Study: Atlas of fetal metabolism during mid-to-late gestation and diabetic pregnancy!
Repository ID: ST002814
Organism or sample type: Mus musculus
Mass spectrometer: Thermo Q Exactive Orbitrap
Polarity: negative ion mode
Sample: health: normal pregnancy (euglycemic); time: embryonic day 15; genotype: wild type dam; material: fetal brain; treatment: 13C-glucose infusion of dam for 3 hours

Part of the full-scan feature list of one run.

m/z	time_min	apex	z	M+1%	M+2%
173.9826	4.47	6.4e4	-	-	-
153.0002	4.47	5.9e4	-	-	-
363.0887	4.47	5.6e4	-	-	-
398.0863	4.47	4.0e4	-	-	-
196.0714	4.47	2.8e4	-	-	-
106.9792	4.47	2.6e4	-	-	-
166.1097	4.47	2.6e4	-	-	-
197.0206	4.47	2.0e4	-	-	-
218.0850	4.52	1.3e5	-	-	-
207.0760	4.52	1.1e5	-	-	-
322.1130	4.52	5.5e4	-	-	-
324.1651	4.52	4.1e4	-	-	-
370.0911	4.52	3.9e4	-	-	-
182.9431	4.52	3.1e4	-	-	-
169.0161	4.52	3.0e4	-	-	-
264.0728	4.52	2.9e4	-	-	-
132.0471	4.52	2.8e4	-	-	-
182.9796	4.52	2.3e4	-	-	-
142.9946	4.52	2.1e4	-	-	-
231.0976	4.52	2.1e4	-	-	-
136.0267	4.52	2.1e4	-	-	-
142.0857	4.52	2.0e4	-	-	-
152.0256	4.52	1.8e4	-	-	-
236.0764	4.52	1.8e4	-	-	-
220.0917	4.57	1.8e5	1	16	15
219.0884	4.57	1.0e5	-	-	-
236.9786	4.57	8.4e4	-	-	-
280.0775	4.57	6.4e4	-	-	-
309.0667	4.57	6.2e4	-	-	-
308.0724	4.57	6.1e4	-	-	-
311.0731	4.57	4.1e4	-	-	-
281.0978	4.57	4.0e4	-	-	-
256.0663	4.57	4.0e4	-	-	-
201.1117	4.57	3.8e4	-	-	-
310.0702	4.57	3.1e4	-	-	-
130.1044	4.57	3.0e4	-	-	-
130.1064	4.57	2.9e4	-	-	-
283.0876	4.57	2.8e4	-	-	-
185.0915	4.57	2.5e4	-	-	-
282.0838	4.57	1.8e4	-	-	-
200.0018	4.57	1.7e4	-	-	-
160.0963	4.62	2.0e5	1	8	-
146.9644	4.62	1.7e5	-	-	-
235.9524	4.62	1.6e5	-	-	-
236.0036	4.62	1.2e5	-	-	-
270.1008	4.62	6.3e4	-	-	-
348.0897	4.62	5.0e4	-	-	-
273.0752	4.62	4.1e4	-	-	-
444.1970	4.62	3.0e4	-	-	-
220.1179	4.62	2.9e4	-	-	-
160.9478	4.62	1.8e4	-	-	-
185.0434	4.62	1.7e4	-	-	-
185.0553	4.62	1.4e4	-	-	-
173.0076	4.67	2.0e5	1	8	-
158.1170	4.67	1.4e5	1	17	26
264.1079	4.67	1.3e5	1	17	-
130.1262	4.67	1.2e5	-	-	-
179.0652	4.67	7.1e4	-	-	-
131.0438	4.67	6.8e4	-	-	-
130.0817	4.67	6.5e4	-	-	-
136.0058	4.67	4.7e4	-	-	-
266.1146	4.67	4.2e4	-	-	-
150.0157	4.67	2.9e4	-	-	-
130.0654	4.67	2.5e4	-	-	-
176.0550	4.73	2.0e5	1	22	13
148.0503	4.73	1.2e5	-	-	-
130.0702	4.73	8.1e4	-	-	-
130.0905	4.73	6.9e4	-	-	-
144.9739	4.73	6.8e4	-	-	-
158.0183	4.73	6.6e4	-	-	-
250.0670	4.73	4.5e4	-	-	-
301.9993	4.73	4.4e4	-	-	-
131.0828	4.73	4.3e4	-	-	-
204.1139	4.73	4.2e4	-	-	-
184.0966	4.73	4.1e4	-	-	-
152.0088	4.73	2.1e4	-	-	-
127.9954	4.73	2.0e4	-	-	-
253.0302	4.73	2.0e4	-	-	-
339.1216	4.73	1.8e4	-	-	-
80.0102	4.73	1.6e4	-	-	-
350.0964	4.73	1.6e4	-	-	-
157.0150	4.78	1.6e5	-	-	-
127.0497	4.78	4.0e4	-	-	-
189.0867	4.78	3.0e4	-	-	-
131.0082	4.78	2.8e4	-	-	-
280.0850	4.78	2.6e4	-	-	-
386.1804	4.78	2.0e4	-	-	-
447.2080	4.78	1.9e4	-	-	-
112.0137	4.78	1.7e4	-	-	-
286.0898	4.78	1.7e4	-	-	-
114.0285	4.78	1.7e4	-	-	-
288.0573	4.78	1.6e4	-	-	-
134.9716	4.78	1.6e4	-	-	-
83.0123	4.78	1.5e4	-	-	-
202.1071	4.83	1.8e5	-	-	-
195.0430	4.83	1.5e5	1	15	-
248.0765	4.83	1.5e5	1	14	-
390.1141	4.83	1.1e5	1	23	67
253.0489	4.83	1.0e5	-	-	-
342.1214	4.83	1.0e5	-	-	-
182.9548	4.83	8.8e4	-	-	-
244.0306	4.83	5.4e4	-	-	-
209.0401	4.83	5.1e4	-	-	-
198.0533	4.83	5.0e4	-	-	-
146.0899	4.83	5.0e4	-	-	-
317.0994	4.83	4.3e4	-	-	-
100.0388	4.83	4.2e4	-	-	-
284.0813	4.83	3.9e4	-	-	-
148.0361	4.83	3.7e4	-	-	-
232.0249	4.83	3.4e4	-	-	-
146.0496	4.83	2.9e4	-	-	-
153.0291	4.83	2.5e4	-	-	-
418.1815	4.83	2.3e4	-	-	-
361.1490	4.83	2.0e4	-	-	-
168.0568	4.83	1.8e4	-	-	-
130.0130	4.83	1.6e4	-	-	-
211.1076	4.83	1.6e4	-	-	-
154.0606	4.83	1.6e4	-	-	-
150.0380	4.88	2.1e5	-	-	-
126.0181	4.88	2.1e5	-	-	-
322.0076	4.88	1.7e5	-	-	-
188.0349	4.88	7.5e4	-	-	-
182.0114	4.88	7.3e4	-	-	-
139.0133	4.88	5.9e4	-	-	-
319.0755	4.88	4.7e4	-	-	-
148.0623	4.88	4.6e4	-	-	-
390.1324	4.88	4.3e4	-	-	-
296.0724	4.88	4.1e4	-	-	-
231.0223	4.88	4.0e4	-	-	-
147.9945	4.88	4.0e4	-	-	-
168.0263	4.88	4.0e4	-	-	-
337.0866	4.88	3.0e4	-	-	-
137.0259	4.88	2.9e4	-	-	-
283.1323	4.88	2.8e4	-	-	-
147.0415	4.88	2.8e4	-	-	-
357.1326	4.88	2.7e4	-	-	-
266.0622	4.88	2.6e4	-	-	-
134.0808	4.88	2.5e4	-	-	-
82.0283	4.88	1.9e4	-	-	-
143.0446	4.88	1.9e4	-	-	-
343.0619	4.88	1.9e4	-	-	-
325.1126	4.88	1.8e4	-	-	-
95.0235	4.88	1.8e4	-	-	-
215.1025	4.88	1.8e4	-	-	-
272.0176	4.88	1.8e4	-	-	-
138.9860	4.88	1.8e4	-	-	-
74.0232	4.94	1.5e5	-	-	-
320.0098	4.94	1.3e5	-	-	-
192.0319	4.94	1.1e5	-	-	-
293.0981	4.94	7.5e4	-	-	-
145.9975	4.94	6.2e4	-	-	-
104.0337	4.94	5.4e4	-	-	-
146.0925	4.94	5.2e4	-	-	-
146.0397	4.94	4.5e4	-	-	-
148.0223	4.94	3.4e4	-	-	-
215.0913	4.94	2.4e4	-	-	-
148.0600	4.94	2.3e4	-	-	-
310.1285	4.94	2.2e4	-	-	-
244.1178	4.94	2.1e4	-	-	-
252.0171	4.94	1.9e4	-	-	-
219.0972	4.94	1.9e4	-	-	-
197.9563	4.94	1.8e4	-	-	-
84.0438	4.94	1.7e4	-	-	-
203.0660	4.99	2.3e5	1	17	9
320.1602	4.99	1.2e5	-	-	-
126.9035	4.99	1.0e5	-	-	-
209.0226	4.99	5.0e4	-	-	-
176.0008	4.99	3.6e4	-	-	-
369.0594	4.99	3.5e4	-	-	-
203.1109	4.99	3.2e4	-	-	-
134.0265	4.99	3.0e4	-	-	-
320.0610	4.99	2.9e4	-	-	-
265.0560	4.99	2.8e4	-	-	-
171.0398	4.99	2.0e4	-	-	-
137.0229	4.99	1.6e4	-	-	-
225.0633	5.04	1.7e5	1	14	-
414.1689	5.04	9.0e4	-	-	-
116.9270	5.04	8.6e4	-	-	-
298.9554	5.04	8.2e4	-	-	-
206.0762	5.04	4.8e4	-	-	-
182.0556	5.04	4.0e4	-	-	-
404.1658	5.04	3.8e4	-	-	-
242.1022	5.04	3.4e4	-	-	-
241.0373	5.04	2.7e4	-	-	-
116.0490	5.04	2.4e4	-	-	-
182.9466	5.04	2.2e4	-	-	-
346.0895	5.09	1.8e5	-	-	-
259.1290	5.09	1.2e5	-	-	-
344.0738	5.09	1.0e5	-	-	-
155.0446	5.09	6.6e4	-	-	-
185.0205	5.09	6.5e4	-	-	-
387.1160	5.09	5.7e4	-	-	-
99.0071	5.09	5.2e4	-	-	-
199.0167	5.09	4.8e4	-	-	-
316.1152	5.09	4.3e4	-	-	-
368.0712	5.09	3.5e4	-	-	-
180.0320	5.09	3.3e4	-	-	-
299.0066	5.09	2.6e4	-	-	-
125.0050	5.09	2.5e4	-	-	-
337.0427	5.09	2.1e4	-	-	-
124.9529	5.09	2.0e4	-	-	-
166.0211	5.09	2.0e4	-	-	-
124.9946	5.09	1.8e4	-	-	-
389.0833	5.14	2.1e5	-	-	-
403.1107	5.14	1.4e5	1	25	-
425.1082	5.14	1.1e5	1	18	-
448.1208	5.14	8.0e4	-	-	-
373.0526	5.14	7.8e4	-	-	-
199.0760	5.14	7.7e4	-	-	-
433.1210	5.14	6.1e4	-	-	-
347.0169	5.14	4.4e4	-	-	-
437.1675	5.14	3.8e4	-	-	-
467.1164	5.14	3.5e4	-	-	-
154.0494	5.14	3.2e4	-	-	-
516.1592	5.14	3.0e4	-	-	-
203.0050	5.14	2.7e4	-	-	-
182.9978	5.14	2.7e4	-	-	-
203.0911	5.14	2.6e4	-	-	-
242.0424	5.14	2.4e4	-	-	-
222.0216	5.14	2.4e4	-	-	-
198.9920	5.14	2.2e4	-	-	-
392.0773	5.14	2.2e4	-	-	-
204.0786	5.14	2.1e4	-	-	-
77.0129	5.14	1.6e4	-	-	-
459.1728	5.14	1.6e4	-	-	-
325.0350	5.19	2.5e5	1	8	-
122.9742	5.19	2.5e5	-	-	-
199.0082	5.19	2.2e5	1	6	-
315.0016	5.19	1.7e5	-	-	-
225.0328	5.19	1.5e5	-	-	-
80.9727	5.19	1.3e5	-	-	-
182.8976	5.19	1.0e5	-	-	-
199.0239	5.19	1.0e5	-	-	-
136.0388	5.19	1.0e5	-	-	-
182.9712	5.19	9.9e4	-	-	-
199.0549	5.19	7.1e4	-	-	-
199.0211	5.19	6.7e4	-	-	-
199.0724	5.19	6.3e4	-	-	-
293.1133	5.19	5.9e4	-	-	-
398.8706	5.19	4.9e4	-	-	-
224.0366	5.19	4.1e4	-	-	-
184.9856	5.19	3.6e4	-	-	-
363.0684	5.19	3.5e4	-	-	-
502.0580	5.19	2.8e4	-	-	-
493.0206	5.19	2.4e4	-	-	-
99.7707	5.19	2.2e4	-	-	-
137.0340	5.19	1.9e4	-	-	-
172.9968	5.19	1.7e4	-	-	-
477.0580	5.24	1.2e5	-	-	-
503.0543	5.24	1.0e5	-	-	-
302.0139	5.24	8.8e4	-	-	-
406.0707	5.24	8.7e4	-	-	-
298.9621	5.24	8.5e4	-	-	-
203.0293	5.24	6.8e4	-	-	-
629.0935	5.24	4.9e4	-	-	-
323.0195	5.24	3.8e4	-	-	-
607.1113	5.24	3.6e4	-	-	-
425.0776	5.24	3.6e4	-	-	-
511.0403	5.24	3.2e4	-	-	-
832.1935	5.24	2.7e4	-	-	-
599.1249	5.24	2.6e4	-	-	-
277.0139	5.24	2.4e4	-	-	-
121.0491	5.24	2.2e4	-	-	-
297.0134	5.24	2.2e4	-	-	-
312.9856	5.24	2.1e4	-	-	-
202.5309	5.24	2.1e4	-	-	-
621.1075	5.30	2.4e5	1	16	-
399.0498	5.30	1.9e5	-	-	-
317.0169	5.30	1.6e5	-	-	-
610.1679	5.30	8.9e4	1	23	-
199.0706	5.30	8.4e4	-	-	-
191.0903	5.30	8.1e4	-	-	-
643.0893	5.30	7.1e4	-	-	-
191.0254	5.30	6.6e4	-	-	-
632.1501	5.30	6.0e4	-	-	-
398.0525	5.30	5.7e4	-	-	-
236.9923	5.30	5.1e4	-	-	-
78.9570	5.30	5.0e4	-	-	-
429.0486	5.30	5.0e4	-	-	-
199.0120	5.30	4.3e4	-	-	-
821.1510	5.30	3.3e4	-	-	-
422.1419	5.30	3.0e4	-	-	-
254.9942	5.30	2.8e4	-	-	-
95.0041	5.30	2.5e4	-	-	-
230.1023	5.30	2.5e4	-	-	-
357.0688	5.30	2.1e4	-	-	-
637.0781	5.30	1.9e4	-	-	-
86.0232	5.30	1.6e4	-	-	-
428.0518	5.30	1.4e4	-	-	-
381.0296	5.35	2.2e5	1	15	-
199.0033	5.35	2.0e5	1	7	-
391.0316	5.35	1.8e5	1	18	-
265.0086	5.35	9.3e4	-	-	-
199.0181	5.35	6.5e4	-	-	-
365.0347	5.35	5.9e4	-	-	-
157.0240	5.35	4.7e4	-	-	-
261.0051	5.35	4.6e4	-	-	-
129.0567	5.35	4.5e4	-	-	-
437.0379	5.35	4.4e4	-	-	-
184.9874	5.35	3.8e4	-	-	-
217.0145	5.35	3.7e4	-	-	-
390.0352	5.35	3.5e4	-	-	-
160.0236	5.35	3.0e4	-	-	-
391.1459	5.35	2.4e4	-	-	-
96.9832	5.35	2.3e4	-	-	-
182.9425	5.35	2.2e4	-	-	-
514.0969	5.35	1.9e4	-	-	-
199.1084	5.40	1.9e5	-	-	-
146.0806	5.40	1.4e5	-	-	-
390.0788	5.40	1.3e5	-	-	-
443.0449	5.40	8.5e4	-	-	-
442.1215	5.40	7.7e4	-	-	-
363.1047	5.40	6.9e4	-	-	-
110.0344	5.40	6.6e4	-	-	-
373.1002	5.40	6.2e4	-	-	-
413.0451	5.40	5.7e4	-	-	-
182.9737	5.40	3.5e4	-	-	-
379.0142	5.40	2.4e4	-	-	-
245.0872	5.40	2.2e4	-	-	-
603.0133	5.40	2.2e4	-	-	-
243.0742	5.40	2.1e4	-	-	-
414.1255	5.40	2.0e4	-	-	-
286.9904	5.40	1.9e4	-	-	-
158.0445	5.40	1.6e4	-	-	-
190.9889	5.45	1.2e5	-	-	-
380.9873	5.45	1.1e5	-	-	-
190.9483	5.45	1.1e5	-	-	-
191.0092	5.45	8.8e4	-	-	-
420.1262	5.45	6.7e4	-	-	-
450.9783	5.45	6.4e4	-	-	-
129.0010	5.45	5.9e4	-	-	-
128.9787	5.45	5.9e4	-	-	-
116.0552	5.45	5.1e4	-	-	-
129.0127	5.45	3.8e4	-	-	-
184.8932	5.45	3.5e4	-	-	-
393.1153	5.45	3.3e4	-	-	-
191.0300	5.45	3.3e4	-	-	-
184.9507	5.45	3.2e4	-	-	-
379.9909	5.45	2.9e4	-	-	-
214.0818	5.45	2.7e4	-	-	-
94.9545	5.45	2.7e4	-	-	-
464.1032	5.45	2.5e4	-	-	-
191.0375	5.45	2.4e4	-	-	-
138.0181	5.45	2.4e4	-	-	-
158.0273	5.45	2.2e4	-	-	-
411.0295	5.45	1.8e4	-	-	-
324.9920	5.45	1.8e4	-	-	-
113.0341	5.45	1.8e4	-	-	-
166.0646	5.45	1.6e4	-	-	-
171.0648	5.50	1.2e5	1	12	-
351.0697	5.50	1.2e5	-	-	-
220.0814	5.50	1.1e5	-	-	-
191.0458	5.50	1.1e5	-	-	-
182.9877	5.50	1.0e5	-	-	-
182.9547	5.50	9.9e4	-	-	-
371.9730	5.50	7.8e4	-	-	-
264.0592	5.50	6.0e4	-	-	-
388.0799	5.50	5.5e4	-	-	-
261.0111	5.50	4.5e4	-	-	-
453.1645	5.50	2.7e4	-	-	-
182.9466	5.50	2.5e4	-	-	-
191.0013	5.50	2.5e4	-	-	-
129.0371	5.50	2.4e4	-	-	-
402.1059	5.50	2.4e4	-	-	-
279.0976	5.50	2.4e4	-	-	-
433.1922	5.50	2.3e4	-	-	-
305.0006	5.50	2.1e4	-	-	-
326.9827	5.50	2.1e4	-	-	-
432.1054	5.50	2.0e4	-	-	-
191.0325	5.50	2.0e4	-	-	-
182.9760	5.50	1.9e4	-	-	-
127.0749	5.50	1.9e4	-	-	-
109.0391	5.50	1.8e4	-	-	-
190.0705	5.50	1.6e4	-	-	-
100.0025	5.50	1.5e4	-	-	-
152.9942	5.55	1.8e5	-	-	-
293.9961	5.55	1.4e5	-	-	-
187.0961	5.55	1.2e5	-	-	-
376.1169	5.55	1.1e5	1	17	-
435.0876	5.55	7.7e4	-	-	-
148.0614	5.55	3.4e4	-	-	-
184.9308	5.55	3.2e4	-	-	-
450.9463	5.55	3.0e4	-	-	-
412.1079	5.55	2.5e4	-	-	-
191.0547	5.55	2.3e4	-	-	-
158.1253	5.55	2.0e4	-	-	-
326.0595	5.55	1.5e4	-	-	-
116.0836	5.61	6.1e4	-	-	-
116.1041	5.61	5.4e4	-	-	-
364.9835	5.61	5.3e4	-	-	-
433.1210	5.61	4.8e4	-	-	-
343.0518	5.61	4.5e4	-	-	-
317.0976	5.61	3.8e4	-	-	-
213.0005	5.61	3.2e4	-	-	-
210.0596	5.61	1.8e4	-	-	-
190.9918	5.66	6.3e4	-	-	-
171.0762	5.66	4.4e4	-	-	-
207.0498	5.66	4.1e4	-	-	-
129.0026	5.66	3.6e4	-	-	-
246.9606	5.66	2.6e4	-	-	-
